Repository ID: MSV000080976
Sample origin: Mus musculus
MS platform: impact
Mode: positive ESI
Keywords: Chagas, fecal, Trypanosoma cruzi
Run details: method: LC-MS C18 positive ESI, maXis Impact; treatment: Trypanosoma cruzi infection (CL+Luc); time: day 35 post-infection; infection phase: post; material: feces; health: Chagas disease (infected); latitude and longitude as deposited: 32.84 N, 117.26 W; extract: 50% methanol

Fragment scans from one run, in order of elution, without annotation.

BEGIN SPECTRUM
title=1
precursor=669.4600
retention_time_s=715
Peak m/z|Intensity
117.0944|13.4
158.9687|22.0
226.9542|26.3
409.2631|13.2
446.2834|12.8
460.2977|12.9
504.3290|18.8
583.3895|14.0
656.1943|13.9
666.9454|67.5
667.1987|100.0
667.4467|89.7
667.6967|42.0
667.9496|22.6
END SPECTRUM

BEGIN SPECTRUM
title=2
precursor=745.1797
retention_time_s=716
Peak m/z|Intensity
380.2489|5.0
389.2519|4.7
409.2685|6.7
438.2902|8.5
447.2930|5.8
467.3114|8.1
496.3330|6.7
505.3353|5.4
525.3531|5.6
563.3779|4.7
621.4189|5.2
679.4606|5.7
737.5012|6.6
745.1812|100.0
END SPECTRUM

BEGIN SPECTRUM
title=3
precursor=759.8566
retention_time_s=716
Peak m/z|Intensity
117.0949|3.3
402.2599|2.9
409.2694|3.6
431.2825|4.2
438.2906|4.6
447.2950|3.5
460.3018|5.0
467.3100|5.1
489.3253|4.0
496.3322|3.6
518.3431|4.3
679.4584|3.0
737.5007|3.3
759.8565|100.0
END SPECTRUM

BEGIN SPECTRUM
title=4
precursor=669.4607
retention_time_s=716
Peak m/z|Intensity
87.0460|18.1
175.1383|20.3
226.9567|42.5
388.2455|17.8
467.3098|18.6
519.3334|24.4
533.3503|18.2
569.3790|18.6
666.9446|69.7
667.1965|83.2
667.4469|100.0
667.6928|40.6
667.7874|22.0
667.9502|34.0
END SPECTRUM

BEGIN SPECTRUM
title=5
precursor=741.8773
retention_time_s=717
Peak m/z|Intensity
380.2482|55.5
389.2531|59.8
409.2692|77.7
438.2902|100.0
447.2936|64.9
467.3096|95.3
467.8129|57.1
496.3309|79.6
505.3337|65.0
525.3517|61.0
554.3729|55.4
621.4187|56.8
679.4580|69.9
737.5001|78.0
END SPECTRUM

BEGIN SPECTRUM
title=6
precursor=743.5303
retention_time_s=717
Peak m/z|Intensity
117.0945|57.9
389.2531|60.8
409.2710|95.8
438.2916|100.0
447.2948|91.3
467.3121|99.2
496.3329|95.7
505.3366|72.2
525.3529|74.0
563.3790|67.4
621.4207|73.6
679.4617|78.5
737.5031|85.4
740.5061|73.6
END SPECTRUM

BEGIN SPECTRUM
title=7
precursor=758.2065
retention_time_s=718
Peak m/z|Intensity
117.0953|83.1
175.1378|100.0
402.2629|74.3
409.2681|77.6
431.2828|89.3
438.2888|84.9
447.2941|80.2
460.3029|76.0
467.3126|85.0
489.3229|92.8
496.3327|89.0
621.4186|69.5
723.4871|78.6
737.5023|87.9
END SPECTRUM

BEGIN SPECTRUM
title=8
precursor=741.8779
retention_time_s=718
Peak m/z|Intensity
380.2481|49.2
389.2543|49.7
409.2698|78.5
438.2913|85.7
447.2950|61.6
467.3107|100.0
467.8119|46.5
496.3331|86.8
505.3365|59.8
525.3536|62.3
554.3723|45.3
621.4186|53.8
679.4622|61.1
737.5033|61.0
END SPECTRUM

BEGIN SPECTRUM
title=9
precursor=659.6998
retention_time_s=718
Peak m/z|Intensity
424.2745|3.6
431.2794|4.0
446.2906|3.5
453.2929|4.1
468.2990|4.0
482.3203|4.8
511.3352|3.7
620.4102|3.8
645.1832|3.3
656.1916|24.9
656.4415|21.6
656.6963|11.5
656.9419|7.3
659.6960|100.0
END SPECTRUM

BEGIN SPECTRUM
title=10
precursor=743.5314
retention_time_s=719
Peak m/z|Intensity
117.0955|54.7
389.2525|56.2
409.2708|80.0
438.2916|100.0
447.2958|79.3
467.3125|96.9
496.3343|96.0
505.3376|60.3
525.3557|72.1
554.3750|59.8
563.3790|53.7
621.4213|54.0
679.4635|75.4
737.5048|72.7
END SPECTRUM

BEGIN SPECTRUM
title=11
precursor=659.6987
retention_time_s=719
Peak m/z|Intensity
226.9530|3.4
366.2381|3.5
380.2496|3.8
388.2471|3.3
409.2716|3.4
417.2667|4.1
424.2767|3.6
511.3436|4.9
540.3608|6.5
656.1948|15.1
656.4425|16.8
656.6946|9.9
656.9459|3.9
659.6975|100.0
END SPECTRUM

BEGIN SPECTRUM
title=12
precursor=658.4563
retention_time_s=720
Peak m/z|Intensity
177.1163|13.5
453.2999|20.8
468.3060|14.4
475.3086|16.2
482.3217|15.9
511.3393|13.4
533.3590|14.5
540.3580|15.3
569.3868|15.3
655.9438|75.7
656.1925|100.0
656.4445|84.4
656.6956|57.7
656.9492|18.6
END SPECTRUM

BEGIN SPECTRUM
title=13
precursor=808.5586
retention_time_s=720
Peak m/z|Intensity
99.0846|3.4
117.0944|5.6
157.1262|4.2
175.1371|3.9
417.2697|3.9
438.2918|4.0
446.2915|4.3
496.3324|3.8
533.3541|3.5
591.3932|3.7
759.5223|4.0
759.8589|6.7
760.1933|4.7
808.5575|100.0
END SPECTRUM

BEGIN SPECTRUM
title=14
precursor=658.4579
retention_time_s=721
Peak m/z|Intensity
402.2628|14.5
409.2753|14.5
482.3195|13.8
505.3409|15.4
525.3491|19.5
526.3523|15.7
540.3525|13.5
541.3495|14.3
583.3874|15.9
655.9408|54.6
656.1920|100.0
656.4423|68.2
656.6960|39.3
656.9417|23.5
END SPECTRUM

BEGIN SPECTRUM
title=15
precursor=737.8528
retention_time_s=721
Peak m/z|Intensity
117.0955|88.5
175.1360|64.9
380.2495|66.4
389.2540|75.0
409.2709|90.5
438.2910|100.0
447.2956|98.7
467.3131|94.8
496.3335|84.0
505.3360|82.3
525.3531|65.8
563.3805|70.3
621.4196|76.6
679.4605|84.6
END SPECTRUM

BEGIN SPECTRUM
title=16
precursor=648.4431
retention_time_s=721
Peak m/z|Intensity
380.2535|6.7
417.2714|7.1
438.2930|7.0
453.2997|6.0
504.3298|5.6
583.3978|6.2
644.9305|22.1
645.1849|38.7
645.4383|51.3
645.6871|32.7
645.9417|12.5
646.4288|10.9
646.9323|6.3
648.4416|100.0
END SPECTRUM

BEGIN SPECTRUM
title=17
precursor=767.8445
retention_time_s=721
Peak m/z|Intensity
226.9560|6.2
744.8492|92.7
745.0901|2.8
745.1827|100.0
745.5161|75.1
745.8530|35.7
746.1900|13.7
746.5207|7.6
764.1876|13.2
764.5236|13.1
764.8596|8.5
765.1937|4.4
765.5234|6.0
765.7702|3.0
END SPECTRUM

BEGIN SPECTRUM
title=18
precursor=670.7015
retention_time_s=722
Peak m/z|Intensity
175.1351|4.4
380.2471|4.6
389.2424|4.4
409.2700|3.2
438.2898|3.8
467.3139|5.8
496.3338|3.7
505.3274|4.3
525.3485|4.7
554.3744|3.3
563.3631|3.7
621.4119|3.4
667.4496|4.7
670.7012|100.0
END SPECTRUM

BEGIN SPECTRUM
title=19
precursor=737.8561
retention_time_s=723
Peak m/z|Intensity
117.0946|87.4
175.1356|64.6
380.2498|53.5
389.2537|64.9
409.2695|87.9
438.2906|100.0
447.2945|97.3
467.3112|97.2
496.3321|75.4
505.3354|69.7
525.3567|58.3
563.3771|82.1
621.4200|79.3
679.4630|79.2
END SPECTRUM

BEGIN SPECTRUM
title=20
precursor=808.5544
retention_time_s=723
Peak m/z|Intensity
99.0850|5.3
117.0951|5.0
157.1278|3.9
175.1362|3.9
417.2684|4.3
446.2890|5.0
447.2945|3.9
467.3109|4.2
475.3120|5.1
504.3252|3.9
533.3467|4.6
759.8558|5.1
795.5516|4.3
808.5562|100.0
END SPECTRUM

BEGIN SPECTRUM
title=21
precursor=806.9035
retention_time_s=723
Peak m/z|Intensity
117.0959|100.0
157.1264|70.9
175.1367|87.6
186.1269|57.7
409.2715|55.0
417.2701|54.2
446.2896|54.4
475.3054|63.0
496.3339|51.9
504.3313|78.4
533.3513|61.0
562.3740|61.3
679.4617|61.7
759.8558|62.2
END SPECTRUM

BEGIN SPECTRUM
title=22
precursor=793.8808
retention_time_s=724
Peak m/z|Intensity
99.0845|5.0
117.0952|5.5
395.2557|5.0
409.2699|5.0
438.2874|5.8
453.2943|5.6
482.3157|6.4
511.3411|5.0
525.3539|5.0
540.3589|5.4
744.8494|11.2
745.1828|13.6
745.5215|7.8
793.8808|100.0
END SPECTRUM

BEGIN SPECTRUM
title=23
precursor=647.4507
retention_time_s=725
Peak m/z|Intensity
389.2507|15.3
438.2923|23.0
447.2934|14.7
467.3119|20.0
475.3091|13.0
489.3327|13.8
547.3652|12.9
554.3766|15.3
583.3946|14.4
644.9378|50.0
645.1855|100.0
645.4386|58.8
645.6892|41.6
645.9393|19.3
END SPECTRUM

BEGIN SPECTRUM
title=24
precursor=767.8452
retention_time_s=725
Peak m/z|Intensity
117.0948|3.9
226.9527|3.5
744.8475|87.7
745.1826|100.0
745.5173|62.6
745.8541|30.6
746.1871|14.0
746.5220|4.9
764.1851|15.7
764.5255|22.0
764.8635|16.7
765.1959|7.9
765.5208|8.1
765.7698|3.9
END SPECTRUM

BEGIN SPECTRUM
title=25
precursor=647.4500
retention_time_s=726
Peak m/z|Intensity
380.2484|23.9
395.2583|23.4
409.2670|24.3
431.2809|22.2
438.2896|23.3
467.3060|27.7
496.3307|30.2
525.3540|22.4
554.3745|23.6
583.3974|26.6
644.9292|65.4
645.1884|100.0
645.4363|82.4
645.6854|32.3
END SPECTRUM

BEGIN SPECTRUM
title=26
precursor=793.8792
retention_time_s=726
Peak m/z|Intensity
117.0958|4.9
175.1365|4.5
419.2642|4.3
424.2735|5.0
438.2916|4.9
453.2949|5.2
467.3150|5.5
482.3146|4.6
496.3328|4.5
511.3394|4.3
744.8441|8.3
745.1809|10.5
745.5157|5.6
793.8799|100.0
END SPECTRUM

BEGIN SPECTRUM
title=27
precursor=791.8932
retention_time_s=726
Peak m/z|Intensity
117.0948|100.0
175.1364|78.6
438.2915|62.3
447.2944|51.2
467.3121|64.0
482.3183|59.8
496.3344|61.4
511.3367|62.9
525.3491|52.8
540.3587|54.9
679.4642|54.1
744.8484|81.8
745.1821|86.8
745.5181|61.0
END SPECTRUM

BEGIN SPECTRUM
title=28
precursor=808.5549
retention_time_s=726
Peak m/z|Intensity
117.0939|5.4
175.1367|5.2
417.2676|4.6
438.2908|4.9
446.2834|3.8
447.2915|5.2
467.3119|3.8
475.3067|4.7
504.3279|5.1
533.3470|4.8
562.3720|3.8
591.3902|5.0
795.5374|3.8
808.5556|100.0
END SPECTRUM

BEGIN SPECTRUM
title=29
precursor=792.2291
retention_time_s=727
Peak m/z|Intensity
117.0950|100.0
175.1366|70.7
395.2537|67.5
409.2710|54.1
424.2745|57.8
438.2909|71.7
453.2955|88.1
467.3117|59.3
482.3180|67.0
496.3332|59.5
737.5027|50.9
744.8521|61.5
745.1849|77.6
767.5131|54.1
END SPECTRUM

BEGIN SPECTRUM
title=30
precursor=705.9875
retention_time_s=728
Peak m/z|Intensity
117.0961|27.6
175.1363|22.7
226.9559|20.3
409.2684|20.3
497.3268|25.8
554.3716|19.5
621.4126|21.7
670.9541|20.8
692.4689|20.9
703.4780|62.5
703.7194|100.0
703.9700|59.5
704.2201|32.5
704.4763|31.8
END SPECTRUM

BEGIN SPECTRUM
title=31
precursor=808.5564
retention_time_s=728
Peak m/z|Intensity
117.0951|7.3
175.1381|4.6
417.2672|5.1
438.2907|5.2
446.2903|4.6
447.2961|4.6
467.8154|4.6
475.3080|6.7
504.3293|5.2
533.3478|5.5
591.3922|4.9
679.4607|5.0
795.5459|4.6
808.5568|100.0
END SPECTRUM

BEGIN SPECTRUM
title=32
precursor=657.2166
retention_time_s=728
Peak m/z|Intensity
117.0958|80.4
409.2744|100.0
425.2663|62.5
438.2917|86.1
447.2946|69.2
460.3086|64.5
467.3148|91.4
489.3259|61.8
496.3310|99.2
525.3539|83.1
525.8616|65.9
570.3749|76.3
583.3953|82.2
598.4047|61.8
END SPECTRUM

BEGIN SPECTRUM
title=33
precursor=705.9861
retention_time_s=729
Peak m/z|Intensity
115.0797|49.8
117.0970|36.9
144.0811|27.5
175.1380|45.2
177.1152|30.0
226.9546|29.7
475.3073|29.1
541.3517|27.9
563.3810|28.8
703.4688|71.9
703.7264|100.0
703.9772|98.9
704.2194|39.5
704.4725|47.2
END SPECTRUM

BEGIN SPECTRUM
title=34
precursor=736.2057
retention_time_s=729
Peak m/z|Intensity
99.0855|46.5
117.0954|100.0
175.1368|73.8
389.2544|56.1
409.2703|64.5
438.2905|94.1
447.2961|87.1
467.3138|92.2
496.3351|64.6
505.3374|71.9
525.3551|72.6
563.3812|54.0
621.4216|59.8
679.4658|47.9
END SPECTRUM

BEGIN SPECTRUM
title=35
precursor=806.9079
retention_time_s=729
Peak m/z|Intensity
99.0843|53.6
115.0798|66.1
117.0951|89.4
175.1373|100.0
233.1772|48.9
409.2709|56.2
417.2654|75.8
467.3108|68.7
475.3105|74.9
504.3343|71.1
533.3555|63.6
621.4182|56.9
737.5055|49.2
795.5489|65.7
END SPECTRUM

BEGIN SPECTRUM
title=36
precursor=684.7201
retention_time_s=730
Peak m/z|Intensity
117.0943|8.7
438.2919|8.2
554.3796|6.9
620.4099|6.7
670.4534|13.6
670.7091|13.2
670.9556|8.5
681.4606|52.9
681.7119|100.0
681.9608|70.3
682.2130|48.6
682.4583|27.3
682.7120|8.5
684.7209|59.6
END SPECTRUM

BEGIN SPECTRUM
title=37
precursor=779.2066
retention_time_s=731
Peak m/z|Intensity
117.0948|8.0
175.1371|6.0
431.2836|7.1
438.2933|6.2
460.3051|7.2
467.3141|7.6
489.3245|6.1
496.3326|5.6
525.3536|7.4
547.3683|7.5
679.4630|5.0
759.5255|6.7
759.8552|7.1
779.2056|100.0
END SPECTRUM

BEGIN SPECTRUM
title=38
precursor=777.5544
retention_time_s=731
Peak m/z|Intensity
117.0961|42.1
389.2503|33.8
402.2602|47.2
447.2959|36.2
460.3058|37.1
467.3125|43.0
489.3263|37.7
505.3403|40.3
759.5197|33.2
759.8579|49.4
774.1949|70.3
774.5314|100.0
774.8626|75.1
775.2062|40.0
END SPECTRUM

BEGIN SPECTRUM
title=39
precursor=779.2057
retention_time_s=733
Peak m/z|Intensity
115.0797|4.9
117.0950|10.1
175.1357|5.1
431.2840|5.4
460.3007|5.3
489.3200|5.2
518.3452|6.2
547.3668|5.3
563.3742|5.9
759.5251|10.1
759.8566|9.8
760.1962|7.0
777.0166|5.0
779.2055|100.0
END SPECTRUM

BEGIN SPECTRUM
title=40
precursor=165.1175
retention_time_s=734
Peak m/z|Intensity
66.0388|14.9
83.0648|5.5
107.0652|100.0
108.0688|6.3
124.0914|38.0
125.0907|6.2
148.0901|14.1
163.1012|9.1
END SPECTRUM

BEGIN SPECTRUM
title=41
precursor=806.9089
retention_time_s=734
Peak m/z|Intensity
99.0855|100.0
117.0953|82.5
157.1258|57.2
175.1397|53.6
389.2514|61.9
463.2911|60.3
496.3292|63.4
504.3293|63.9
562.3739|74.2
562.8820|59.8
737.4987|63.9
753.5034|56.7
795.5555|56.2
803.5481|55.2
END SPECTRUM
